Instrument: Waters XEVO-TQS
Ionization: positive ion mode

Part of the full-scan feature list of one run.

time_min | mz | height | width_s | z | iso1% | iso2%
12.51 | 487.941 | 1.6e7 | 37 | - | - | -
12.51 | 570.003 | 1.5e7 | 51 | - | - | -
12.60 | 516.746 | 1.4e7 | 8 | - | - | -
12.60 | 325.985 | 1.4e7 | 15 | - | - | -
12.60 | 613.017 | 1.3e7 | 20 | - | - | -
12.67 | 401.907 | 1.4e7 | 8 | - | - | -
12.69 | 460.672 | 1.3e7 | 10 | - | - | -
12.73 | 267.986 | 1.5e7 | 12 | - | - | -
12.74 | 570.707 | 1.6e7 | 31 | - | - | -
12.76 | 687.203 | 1.4e7 | 14 | - | - | -
12.76 | 362.794 | 1.3e7 | 8 | - | - | -
12.76 | 488.453 | 1.3e7 | 15 | - | - | -
12.78 | 485.700 | 1.5e7 | 8 | - | - | -
12.78 | 834.418 | 1.4e7 | 5 | - | - | -
12.80 | 402.483 | 1.6e7 | 45 | - | - | -
12.82 | 760.811 | 1.6e7 | 120 | - | - | -
12.82 | 612.569 | 1.3e7 | 10 | - | - | -
12.83 | 761.067 | 1.4e7 | 21 | - | - | -
12.83 | 761.131 | 1.4e7 | 14 | - | - | -
12.83 | 536.653 | 1.3e7 | 9 | - | - | -
12.87 | 268.434 | 1.6e7 | 64 | - | - | -
12.94 | 326.626 | 1.4e7 | 11 | - | - | -
12.98 | 401.907 | 1.2e7 | 8 | - | - | -
13.00 | 834.354 | 1.6e7 | 28 | - | - | -
13.00 | 834.290 | 1.5e7 | 66 | - | - | -
13.00 | 488.005 | 1.4e7 | 23 | - | - | -
13.02 | 760.747 | 1.5e7 | 19 | - | - | -
13.05 | 326.561 | 1.5e7 | 24 | - | - | -
13.11 | 542.670 | 1.3e7 | 15 | - | - | -
13.20 | 761.259 | 1.4e7 | 9 | - | - | -
13.22 | 267.922 | 1.3e7 | 5 | - | - | -
13.24 | 325.985 | 1.4e7 | 16 | - | - | -
13.24 | 488.005 | 1.4e7 | 23 | - | - | -
13.24 | 536.461 | 1.3e7 | 11 | - | - | -
13.25 | 402.035 | 1.6e7 | 106 | - | - | -
13.25 | 488.069 | 1.5e7 | 13 | - | - | -
13.29 | 181.239 | 1.6e7 | 7 | - | - | -
13.29 | 401.907 | 1.5e7 | 8 | - | - | -
13.31 | 402.548 | 1.5e7 | 13 | - | - | -
13.34 | 268.498 | 1.4e7 | 20 | - | - | -
13.34 | 761.067 | 1.4e7 | 16 | - | - | -
13.36 | 536.525 | 1.2e7 | 10 | - | - | -
13.42 | 687.139 | 1.5e7 | 28 | - | - | -
13.54 | 487.941 | 1.5e7 | 61 | - | - | -
13.54 | 325.921 | 1.2e7 | 10 | - | - | -
13.56 | 180.663 | 1.4e7 | 19 | - | - | -
13.60 | 401.971 | 1.4e7 | 23 | - | - | -
13.60 | 536.397 | 1.4e7 | 14 | - | - | -
13.64 | 388.720 | 1.5e7 | 13 | - | - | -
13.67 | 485.700 | 1.5e7 | 7 | - | - | -
13.67 | 760.875 | 1.5e7 | 16 | - | - | -
13.69 | 460.672 | 1.3e7 | 9 | - | - | -
13.69 | 240.586 | 1.2e7 | 9 | - | - | -
13.71 | 180.727 | 1.5e7 | 60 | - | - | -
13.71 | 761.003 | 1.5e7 | 61 | - | - | -
13.73 | 402.548 | 1.3e7 | 12 | - | - | -
13.80 | 488.005 | 1.4e7 | 14 | - | - | -
13.82 | 181.239 | 1.6e7 | 52 | - | - | -
13.82 | 516.746 | 1.5e7 | 28 | - | - | -
13.84 | 612.505 | 1.4e7 | 14 | - | - | -
13.85 | 268.498 | 1.5e7 | 27 | - | - | -
13.85 | 687.203 | 1.3e7 | 24 | - | - | -
13.87 | 536.333 | 1.5e7 | 45 | - | - | -
13.89 | 831.346 | 1.2e7 | 10 | - | - | -
13.95 | 834.354 | 1.5e7 | 99 | - | - | -
14.00 | 569.939 | 1.4e7 | 5 | - | - | -
14.05 | 487.941 | 1.5e7 | 25 | - | - | -
14.05 | 267.922 | 1.4e7 | 31 | - | - | -
14.11 | 542.670 | 1.4e7 | 20 | - | - | -
14.11 | 488.005 | 1.3e7 | 10 | - | - | -
14.15 | 488.389 | 1.2e7 | 5 | - | - | -
14.18 | 571.347 | 1.5e7 | 9 | - | - | -
14.18 | 401.907 | 1.4e7 | 54 | - | - | -
14.20 | 488.325 | 1.5e7 | 22 | - | - | -
14.31 | 687.139 | 1.5e7 | 69 | - | - | -
14.31 | 388.720 | 1.4e7 | 12 | - | - | -
14.38 | 834.290 | 1.6e7 | 54 | - | - | -
14.38 | 401.843 | 1.3e7 | 15 | - | - | -
14.40 | 240.586 | 1.5e7 | 10 | - | - | -
14.44 | 488.453 | 1.5e7 | 14 | - | - | -
14.44 | 180.727 | 1.3e7 | 20 | - | - | -
14.46 | 181.239 | 1.4e7 | 8 | - | - | -
14.46 | 325.985 | 1.3e7 | 9 | - | - | -
14.47 | 570.835 | 1.3e7 | 8 | - | - | -
14.49 | 488.389 | 1.3e7 | 17 | - | - | -
14.49 | 488.005 | 1.3e7 | 12 | - | - | -
14.51 | 761.131 | 1.4e7 | 26 | - | - | -
14.55 | 487.941 | 1.3e7 | 8 | - | - | -
14.56 | 687.203 | 1.5e7 | 27 | - | - | -
14.56 | 388.720 | 1.2e7 | 4 | - | - | -
14.60 | 485.700 | 1.6e7 | 15 | - | - | -
14.60 | 348.967 | 1.3e7 | 9 | - | - | -
14.60 | 460.672 | 1.2e7 | 10 | - | - | -
14.62 | 240.586 | 1.5e7 | 17 | - | - | -
14.62 | 612.441 | 1.4e7 | 17 | - | - | -
14.62 | 267.858 | 1.3e7 | 21 | - | - | -
14.64 | 834.418 | 1.2e7 | 10 | - | - | -
14.64 | 488.197 | 1.2e7 | 10 | - | - | -
14.66 | 349.159 | 1.2e7 | 11 | - | - | -
14.67 | 349.031 | 1.4e7 | 17 | - | - | -
14.67 | 542.670 | 1.4e7 | 4 | - | - | -
14.76 | 325.985 | 1.5e7 | 12 | - | - | -
14.80 | 488.069 | 1.4e7 | 5 | - | - | -
